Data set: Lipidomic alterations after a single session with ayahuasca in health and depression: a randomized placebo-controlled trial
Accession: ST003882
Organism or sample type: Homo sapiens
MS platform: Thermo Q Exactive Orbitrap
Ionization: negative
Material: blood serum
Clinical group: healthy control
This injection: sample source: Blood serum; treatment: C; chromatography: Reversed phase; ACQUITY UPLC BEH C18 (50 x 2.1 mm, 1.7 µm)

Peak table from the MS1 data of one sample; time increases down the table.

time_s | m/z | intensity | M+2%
633 | 101.0608 | 2.7e5 | -
633 | 407.2825 | 2.6e5 | -
633 | 140.9723 | 2.6e5 | -
633 | 216.9179 | 2.4e5 | -
633 | 430.8359 | 2.1e5 | -
633 | 595.2771 | 1.9e5 | -
634 | 621.4738 | 3.6e5 | -
634 | 121.9441 | 3.5e5 | -
634 | 457.9991 | 3.3e5 | -
634 | 510.9186 | 3.3e5 | -
634 | 643.5552 | 3.2e5 | -
634 | 556.8570 | 3.1e5 | -
634 | 561.4526 | 2.9e5 | -
634 | 650.7991 | 2.7e5 | -
634 | 548.3139 | 2.7e5 | -
634 | 717.3379 | 2.5e5 | -
634 | 770.3687 | 2.5e5 | -
634 | 242.1762 | 2.5e5 | -
634 | 465.0411 | 2.0e5 | -
634 | 537.0139 | 1.9e5 | -
634 | 875.3020 | 1.9e5 | -
635 | 472.9172 | 3.6e5 | -
635 | 507.4783 | 3.4e5 | -
635 | 156.9442 | 3.4e5 | -
635 | 396.9830 | 3.2e5 | -
635 | 563.2801 | 3.1e5 | -
635 | 402.0001 | 2.8e5 | -
635 | 276.9589 | 2.8e5 | -
635 | 491.2459 | 2.7e5 | -
635 | 156.9985 | 2.6e5 | -
635 | 490.2504 | 2.2e5 | -
635 | 382.9158 | 2.1e5 | -
635 | 874.3049 | 2.0e5 | -
636 | 621.2080 | 3.8e5 | -
636 | 567.3785 | 3.5e5 | -
636 | 592.9218 | 3.1e5 | -
636 | 456.9349 | 2.8e5 | -
636 | 632.8431 | 2.3e5 | -
636 | 524.9830 | 2.1e5 | -
636 | 667.3172 | 3.8e5 | -
636 | 372.8865 | 3.6e5 | -
636 | 331.1767 | 2.4e5 | -
636 | 569.3545 | 2.2e5 | -
636 | 402.9979 | 1.9e5 | -
637 | 693.3392 | 3.7e5 | -
637 | 468.8364 | 2.2e5 | -
637 | 371.1709 | 2.1e5 | -
638 | 224.9929 | 2.4e5 | -
638 | 727.2812 | 2.1e5 | -
638 | 966.8548 | 1.9e5 | -
638 | 141.0533 | 1.7e5 | -
638 | 549.5254 | 3.2e5 | -
638 | 545.4575 | 3.1e5 | -
638 | 459.3278 | 2.9e5 | -
638 | 345.1555 | 2.8e5 | -
638 | 314.9807 | 2.8e5 | -
638 | 766.2880 | 2.7e5 | -
638 | 869.6753 | 2.6e5 | -
638 | 269.0132 | 2.5e5 | -
638 | 317.1969 | 2.2e5 | -
638 | 544.2323 | 2.2e5 | -
638 | 465.2638 | 1.8e5 | -
638 | 227.0926 | 1.8e5 | -
639 | 608.4538 | 3.7e5 | -
639 | 375.2937 | 2.5e5 | -
639 | 174.9925 | 1.8e5 | -
640 | 703.6608 | 2.7e5 | -
640 | 204.0000 | 2.7e5 | -
640 | 466.4715 | 2.4e5 | -
640 | 452.4561 | 2.1e5 | -
640 | 769.3671 | 3.4e5 | -
640 | 216.0044 | 2.6e5 | -
640 | 476.9084 | 2.5e5 | -
640 | 275.0263 | 2.4e5 | -
640 | 345.2287 | 2.3e5 | -
640 | 280.9791 | 2.2e5 | -
640 | 305.1611 | 1.8e5 | -
641 | 315.9275 | 3.4e5 | -
641 | 496.8907 | 3.4e5 | -
641 | 373.0106 | 3.4e5 | -
641 | 483.0018 | 2.7e5 | -
641 | 338.9138 | 2.7e5 | -
641 | 141.0614 | 2.3e5 | -
641 | 113.0609 | 2.3e5 | -
641 | 257.1031 | 2.2e5 | -
642 | 416.9760 | 3.5e5 | -
642 | 839.3267 | 3.2e5 | -
642 | 183.1027 | 2.8e5 | -
642 | 661.5261 | 2.8e5 | -
642 | 726.2853 | 2.4e5 | -
643 | 492.9623 | 3.4e5 | -
643 | 612.3667 | 2.8e5 | -
643 | 276.9431 | 3.8e5 | -
643 | 353.9297 | 3.0e5 | -
643 | 715.3958 | 2.2e5 | -
644 | 290.8836 | 3.5e5 | -
644 | 457.2457 | 1.7e5 | -
645 | 394.9794 | 3.9e5 | -
645 | 705.6766 | 3.5e5 | -
645 | 334.9387 | 3.1e5 | -
645 | 418.9549 | 2.2e5 | -
645 | 531.2833 | 3.3e5 | -
645 | 473.2784 | 3.1e5 | -
645 | 749.7030 | 2.6e5 | -
646 | 375.8945 | 3.8e5 | -
646 | 897.3473 | 2.4e5 | -
646 | 437.2765 | 2.2e5 | -
647 | 320.9967 | 2.2e5 | -
647 | 561.3268 | 2.2e5 | -
647 | 651.2472 | 1.9e5 | -
648 | 875.3024 | 3.4e5 | -
648 | 686.5697 | 3.1e5 | -
648 | 172.1425 | 2.2e5 | -
648 | 763.6015 | 1.7e5 | -
648 | 306.0267 | 3.4e5 | -
648 | 224.0234 | 3.2e5 | -
648 | 598.9389 | 2.5e5 | -
648 | 211.1340 | 2.5e5 | -
648 | 378.9853 | 2.4e5 | -
648 | 750.3047 | 2.4e5 | -
648 | 689.5578 | 2.4e5 | -
648 | 285.2711 | 2.1e5 | -
648 | 275.9716 | 2.0e5 | -
648 | 898.3489 | 1.9e5 | -
649 | 874.3046 | 2.5e5 | -
649 | 301.0109 | 2.5e5 | -
649 | 217.0882 | 2.5e5 | -
650 | 285.2075 | 2.6e5 | -
650 | 661.5261 | 3.0e5 | -
650 | 416.9419 | 2.9e5 | -
650 | 301.0780 | 2.7e5 | -
650 | 369.3014 | 2.1e5 | -
650 | 314.9163 | 2.0e5 | -
650 | 361.2237 | 1.9e5 | -
650 | 338.2397 | 1.8e5 | -
651 | 627.5208 | 3.9e5 | -
651 | 328.9591 | 3.1e5 | -
651 | 500.9165 | 2.8e5 | -
651 | 257.0522 | 2.8e5 | -
651 | 620.2984 | 2.7e5 | -
651 | 224.9930 | 2.5e5 | -
651 | 491.2457 | 2.2e5 | -
651 | 255.1238 | 2.1e5 | -
651 | 572.8224 | 2.0e5 | -
651 | 377.9671 | 1.9e5 | -
652 | 469.0294 | 3.5e5 | -
652 | 402.0000 | 2.4e5 | -
652 | 674.9243 | 2.1e5 | -
652 | 183.0331 | 2.7e5 | -
652 | 216.0045 | 2.5e5 | -
652 | 445.2586 | 2.4e5 | -
652 | 359.2083 | 2.1e5 | -
652 | 417.2502 | 1.7e5 | -
653 | 605.4632 | 3.3e5 | -
653 | 156.9442 | 2.3e5 | -
653 | 745.7080 | 2.2e5 | -
653 | 385.1880 | 2.1e5 | -
654 | 747.7237 | 3.3e5 | -
654 | 494.5030 | 2.9e5 | -
654 | 478.9856 | 2.9e5 | -
654 | 399.2028 | 1.7e5 | -
655 | 464.0159 | 3.7e5 | -
655 | 647.6350 | 1.7e5 | -
655 | 208.0156 | 1.6e5 | -
655 | 396.8769 | 2.1e5 | -
655 | 353.9299 | 2.0e5 | -
656 | 759.4038 | 3.6e5 | -
656 | 549.3653 | 3.0e5 | -
657 | 300.0808 | 3.0e5 | -
657 | 592.9215 | 2.1e5 | -
657 | 298.2471 | 1.9e5 | -
658 | 202.9970 | 2.3e5 | -
658 | 456.9348 | 2.3e5 | -
658 | 156.9985 | 1.9e5 | -
658 | 389.0768 | 2.6e5 | -
658 | 475.2550 | 1.8e5 | -
658 | 353.3428 | 1.7e5 | -
659 | 925.8113 | 3.2e5 | -
659 | 760.4057 | 2.1e5 | -
660 | 437.4367 | 3.7e5 | -
660 | 216.0045 | 2.3e5 | -
660 | 198.9756 | 2.2e5 | -
660 | 689.6823 | 2.1e5 | -
660 | 401.9995 | 1.8e5 | -
660 | 224.9931 | 1.7e5 | -
660 | 209.0673 | 1.5e5 | -
660 | 252.9789 | 2.5e5 | -
660 | 655.5829 | 2.2e5 | -
660 | 437.0263 | 2.1e5 | -
660 | 429.2128 | 1.9e5 | -
661 | 682.5920 | 3.4e5 | -
661 | 350.9480 | 2.7e5 | -
661 | 461.2399 | 2.2e5 | -
661 | 188.0354 | 1.6e5 | -
662 | 909.5645 | 3.5e5 | -
662 | 680.6208 | 3.2e5 | -
662 | 151.0400 | 2.4e5 | -
662 | 345.1921 | 2.3e5 | -
662 | 228.0456 | 1.8e5 | -
663 | 772.5289 | 3.1e5 | -
663 | 301.1659 | 2.6e5 | -
663 | 408.1906 | 2.6e5 | -
663 | 651.2470 | 2.4e5 | -
663 | 285.1344 | 2.2e5 | -
663 | 345.2285 | 2.1e5 | -
663 | 309.2052 | 2.1e5 | -
663 | 660.5531 | 1.9e5 | -
663 | 789.7706 | 3.4e5 | -
663 | 371.1712 | 2.8e5 | -
663 | 209.9691 | 2.6e5 | -
663 | 194.9887 | 2.2e5 | -
663 | 433.2446 | 2.1e5 | -
663 | 341.2334 | 2.0e5 | -
664 | 915.5589 | 3.0e5 | -
664 | 381.3740 | 2.9e5 | -
664 | 183.1026 | 2.6e5 | -
664 | 173.0819 | 2.3e5 | -
664 | 787.7546 | 2.1e5 | -
664 | 453.3953 | 1.8e5 | -
665 | 287.0448 | 2.7e5 | -
665 | 153.0922 | 2.1e5 | -
665 | 213.0155 | 2.0e5 | -
665 | 327.1908 | 1.9e5 | -
665 | 313.1296 | 1.8e5 | -
665 | 141.0113 | 3.4e5 | -
665 | 405.2681 | 3.2e5 | -
665 | 285.2711 | 2.1e5 | -
666 | 937.5962 | 3.6e5 | -
666 | 621.0020 | 3.5e5 | -
666 | 931.5148 | 2.7e5 | -
666 | 155.1077 | 2.3e5 | -
666 | 503.2869 | 1.9e5 | -
667 | 714.5082 | 2.9e5 | -
667 | 491.2471 | 2.3e5 | -
667 | 151.0400 | 2.2e5 | -
668 | 297.0082 | 3.4e5 | -
668 | 877.5312 | 3.4e5 | -
668 | 776.5762 | 3.1e5 | -
668 | 708.6528 | 2.9e5 | -
668 | 487.2908 | 2.7e5 | -
668 | 889.5128 | 2.7e5 | -
668 | 419.2655 | 2.5e5 | -
668 | 199.1341 | 1.8e5 | -
669 | 280.9791 | 2.9e5 | -
669 | 1005.5539 | 2.6e5 | -
669 | 358.9620 | 2.6e5 | -
669 | 951.5647 | 2.4e5 | -
670 | 926.5792 | 2.5e5 | -
670 | 1043.5293 | 2.3e5 | -
670 | 294.1793 | 1.8e5 | -
670 | 1003.6061 | 3.0e5 | -
670 | 853.5370 | 2.9e5 | -
670 | 1063.5743 | 2.7e5 | -
670 | 229.1445 | 2.4e5 | -
670 | 876.5747 | 2.4e5 | -
670 | 184.0979 | 2.2e5 | -
671 | 1007.5847 | 3.3e5 | -
671 | 457.9991 | 2.7e5 | -
672 | 1042.5298 | 3.5e5 | -
672 | 717.5906 | 3.1e5 | -
672 | 200.1739 | 2.0e5 | -
672 | 1005.6088 | 2.0e5 | -
673 | 627.0187 | 2.8e5 | -
673 | 882.6239 | 2.6e5 | -
673 | 173.0043 | 2.3e5 | -
673 | 257.0518 | 2.2e5 | -
673 | 747.5826 | 3.7e5 | -
673 | 905.5846 | 3.0e5 | -
673 | 1008.5835 | 2.5e5 | -
673 | 1113.5688 | 2.2e5 | -
673 | 311.2595 | 1.9e5 | -
673 | 419.2400 | 1.8e5 | -
674 | 172.1425 | 2.8e5 | -
674 | 800.5570 | 2.5e5 | -
674 | 1057.5772 | 2.2e5 | -
674 | 204.0000 | 2.0e5 | -
675 | 962.5552 | 3.6e5 | -
675 | 489.2707 | 2.3e5 | -
675 | 102.8501 | 1.7e5 | -
675 | 141.0111 | 3.5e5 | -
675 | 898.6121 | 3.0e5 | -
675 | 540.3477 | 2.6e5 | -
675 | 255.1604 | 2.2e5 | -
676 | 881.6220 | 3.6e5 | -
676 | 961.5523 | 3.5e5 | -
676 | 868.6089 | 2.8e5 | -
676 | 1075.5933 | 2.8e5 | -
676 | 306.0266 | 2.3e5 | -
676 | 275.0264 | 2.0e5 | -
677 | 871.5930 | 3.6e5 | -
677 | 963.5515 | 3.5e5 | -
677 | 303.1815 | 2.7e5 | -
677 | 203.9827 | 2.2e5 | -
677 | 911.6139 | 2.1e5 | -
677 | 102.8510 | 2.0e5 | -
678 | 775.6873 | 3.4e5 | -
678 | 850.6334 | 3.4e5 | -
678 | 802.8109 | 2.8e5 | -
678 | 1111.5702 | 2.7e5 | -
678 | 202.9968 | 2.2e5 | -
678 | 228.0456 | 1.8e5 | -
678 | 873.5875 | 3.1e5 | -
678 | 170.9112 | 2.2e5 | -
678 | 237.9929 | 2.2e5 | -
678 | 461.2760 | 1.6e5 | -
679 | 849.6321 | 3.3e5 | -
679 | 977.9220 | 2.3e5 | -
680 | 928.6399 | 3.6e5 | -
680 | 479.4834 | 3.2e5 | -
680 | 756.5687 | 2.6e5 | -
681 | 217.0138 | 3.8e5 | -
681 | 445.2081 | 2.5e5 | -
681 | 198.9756 | 2.7e5 | -
681 | 150.0018 | 2.7e5 | -
681 | 297.0081 | 2.3e5 | -
681 | 377.9666 | 2.3e5 | -
681 | 807.6208 | 2.3e5 | -
681 | 269.1396 | 1.7e5 | -
682 | 141.0225 | 3.5e5 | -
682 | 782.5917 | 3.3e5 | -
682 | 843.8542 | 3.2e5 | -
682 | 447.2710 | 2.9e5 | -
682 | 211.1341 | 2.5e5 | -
682 | 700.6181 | 2.0e5 | -
682 | 457.2812 | 1.9e5 | -
683 | 276.9588 | 3.6e5 | -
683 | 287.0448 | 3.0e5 | -
683 | 416.9763 | 2.9e5 | -
683 | 325.2009 | 2.0e5 | -
683 | 141.0112 | 3.8e5 | -
683 | 285.1710 | 2.8e5 | -
683 | 419.2653 | 1.9e5 | -
684 | 483.1737 | 2.8e5 | -
684 | 101.0608 | 2.5e5 | -
684 | 535.5459 | 2.5e5 | -
684 | 351.1216 | 2.0e5 | -
685 | 521.5305 | 2.9e5 | -
685 | 141.0122 | 1.9e5 | -
685 | 851.6310 | 1.5e5 | -
686 | 208.0156 | 1.7e5 | -
686 | 329.1973 | 1.7e5 | -
686 | 171.0664 | 2.3e5 | -
686 | 359.2441 | 2.3e5 | -
686 | 531.3179 | 2.0e5 | -
686 | 214.1087 | 1.7e5 | -
687 | 202.9970 | 2.6e5 | -
687 | 135.0452 | 2.4e5 | -
687 | 475.1750 | 2.4e5 | -
687 | 112.0768 | 2.0e5 | -
687 | 165.0668 | 1.7e5 | -
688 | 280.9790 | 3.1e5 | -
688 | 362.9820 | 3.6e5 | -
688 | 418.2155 | 2.6e5 | -
688 | 172.1425 | 2.5e5 | -
688 | 257.0520 | 2.2e5 | -
688 | 476.9835 | 2.2e5 | -
688 | 885.9010 | 2.2e5 | -
688 | 494.3414 | 2.1e5 | -
688 | 389.2908 | 1.9e5 | -
688 | 126.9051 | 1.5e5 | -
689 | 422.3021 | 2.9e5 | -
689 | 110.9758 | 2.1e5 | -
689 | 411.1793 | 2.1e5 | -
689 | 561.2893 | 2.0e5 | -
689 | 367.2853 | 1.9e5 | -
689 | 432.9508 | 1.8e5 | -
689 | 461.2765 | 1.8e5 | -
689 | 355.1763 | 1.8e5 | -
689 | 385.2599 | 1.5e5 | -
690 | 377.2184 | 2.4e5 | -
690 | 245.1394 | 2.3e5 | -
690 | 144.1111 | 2.1e5 | -
690 | 563.5768 | 2.0e5 | -
690 | 311.1501 | 1.9e5 | -
690 | 413.2545 | 1.4e5 | -
691 | 703.7342 | 3.2e5 | -
691 | 704.7371 | 2.4e5 | -
691 | 485.3088 | 2.2e5 | -
691 | 927.9479 | 1.9e5 | -
691 | 295.0955 | 1.8e5 | -
691 | 297.0082 | 1.7e5 | -
691 | 314.1687 | 1.6e5 | -
691 | 591.3188 | 2.4e5 | -
691 | 431.1916 | 2.0e5 | -
691 | 257.2395 | 1.9e5 | -
691 | 203.9826 | 1.8e5 | -
691 | 409.3322 | 1.7e5 | -
692 | 357.2285 | 2.3e5 | -
692 | 387.2390 | 2.2e5 | -
692 | 139.0765 | 2.1e5 | -
692 | 410.1632 | 1.9e5 | -
693 | 243.0876 | 1.9e5 | -
694 | 717.7489 | 3.8e5 | -
694 | 216.9920 | 3.5e5 | -
694 | 523.2559 | 2.7e5 | -
694 | 271.1554 | 2.4e5 | -
694 | 300.0809 | 2.4e5 | -
694 | 627.0186 | 2.0e5 | -
694 | 355.2127 | 1.9e5 | -
694 | 520.9704 | 1.9e5 | -
